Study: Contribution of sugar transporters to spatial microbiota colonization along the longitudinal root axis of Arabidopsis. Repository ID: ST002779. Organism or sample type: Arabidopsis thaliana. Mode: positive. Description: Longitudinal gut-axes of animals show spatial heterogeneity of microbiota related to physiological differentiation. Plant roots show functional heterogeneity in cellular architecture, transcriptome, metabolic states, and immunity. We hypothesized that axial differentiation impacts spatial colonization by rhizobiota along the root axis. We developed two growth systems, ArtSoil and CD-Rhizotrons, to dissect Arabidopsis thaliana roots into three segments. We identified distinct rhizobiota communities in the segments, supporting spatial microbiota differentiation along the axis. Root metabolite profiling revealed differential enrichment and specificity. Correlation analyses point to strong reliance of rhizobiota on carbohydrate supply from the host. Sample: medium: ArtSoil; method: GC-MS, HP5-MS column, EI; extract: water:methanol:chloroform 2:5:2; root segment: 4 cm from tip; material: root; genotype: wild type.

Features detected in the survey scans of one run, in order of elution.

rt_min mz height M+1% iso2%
14.47 203.098 7.2e3 - -
14.47 329.153 7.1e3 - -
14.47 200.075 6.9e3 - -
14.47 230.120 6.5e3 - -
14.47 231.110 6.4e3 - -
14.47 150.058 5.7e3 - -
14.47 61.014 5.7e3 - -
14.47 175.070 5.7e3 - -
14.47 285.108 4.9e3 - -
14.47 134.051 4.9e3 - -
14.47 272.115 4.4e3 - -
14.47 199.078 3.8e3 - -
14.47 214.093 3.6e3 - -
14.47 85.033 3.4e3 - -
14.47 86.009 3.2e3 - -
14.47 213.090 3.0e3 - -
14.47 330.160 2.6e4 - -
14.47 258.118 2.2e4 - -
14.47 172.095 1.9e4 - -
14.47 202.096 1.4e4 - -
14.47 315.136 1.2e4 - -
14.47 288.147 7.3e3 - -
14.47 115.070 6.4e3 - -
14.47 71.992 6.1e3 - -
14.47 289.150 5.6e3 - -
14.47 86.044 5.5e3 - -
14.47 302.161 5.2e3 - -
14.47 314.130 4.7e3 - -
14.47 84.031 4.4e3 - -
14.47 127.036 4.3e3 - -
14.47 115.009 3.6e3 - -
14.47 69.978 3.5e3 - -
14.47 228.079 3.5e3 - -
14.47 91.058 3.2e3 - -
14.48 103.060 2.1e4 11 -
14.48 174.076 1.5e4 - -
14.48 303.135 8.4e3 - -
14.49 307.168 2.7e4 30 15
14.49 364.192 6.9e3 - -
14.51 403.210 1.1e4 41 25
14.51 503.235 1.1e4 52 28
14.51 130.061 3.7e3 - -
14.52 160.085 3.6e3 - -
14.53 299.251 5.2e3 29 -
14.55 303.130 7.9e3 - -
14.55 450.227 3.2e3 - -
14.55 172.102 3.2e3 - -
14.55 236.080 1.7e4 20 14
14.55 229.115 1.5e4 - -
14.55 482.200 1.4e4 41 26
14.55 157.074 1.0e4 17 16
14.55 231.101 9.3e3 - -
14.55 230.121 7.1e3 - -
14.55 146.028 7.0e3 - -
14.55 130.075 5.5e3 - -
14.55 201.118 4.3e3 - -
14.55 317.154 3.6e3 - -
14.55 69.071 3.4e3 - -
14.55 257.113 3.2e3 - -
14.55 189.084 1.9e4 23 -
14.55 206.106 1.4e4 - -
14.55 143.058 6.3e3 17 -
14.55 203.100 5.1e3 - -
14.55 332.192 4.8e3 - -
14.55 435.203 4.0e3 42 25
14.55 291.140 3.8e3 - -
14.55 169.074 3.7e3 - -
14.55 207.045 3.7e3 - -
14.55 345.151 3.5e3 - -
14.56 203.098 5.6e3 - -
14.56 134.048 3.0e3 - -
14.56 379.225 6.6e3 32 14
14.57 178.088 6.9e3 20 -
14.57 369.157 4.3e3 34 16
14.57 397.146 3.6e3 37 -
14.61 432.213 5.3e3 - -
14.61 318.161 1.5e4 - -
14.61 433.216 3.1e3 - -
14.62 265.121 3.7e3 - -
14.62 192.098 3.7e3 - -
14.62 142.073 3.7e3 - -
14.62 293.138 3.5e3 - -
14.62 243.120 3.4e3 - -
14.62 273.124 3.1e3 - -
14.63 291.137 2.2e4 - -
14.63 305.153 2.1e4 - -
14.63 105.076 2.1e4 10 -
14.63 131.042 2.0e4 18 -
14.63 130.076 1.9e4 - -
14.63 133.019 1.8e4 - -
14.63 201.113 1.6e4 23 -
14.63 307.165 1.4e4 29 14
14.63 274.139 1.3e4 - -
14.63 364.192 1.1e4 - -
14.63 221.093 1.1e4 25 18
14.63 190.087 1.0e4 - -
14.63 374.177 9.0e3 32 -
14.63 143.058 9.0e3 17 -
14.63 306.156 8.9e3 - -
14.63 233.132 8.9e3 - -
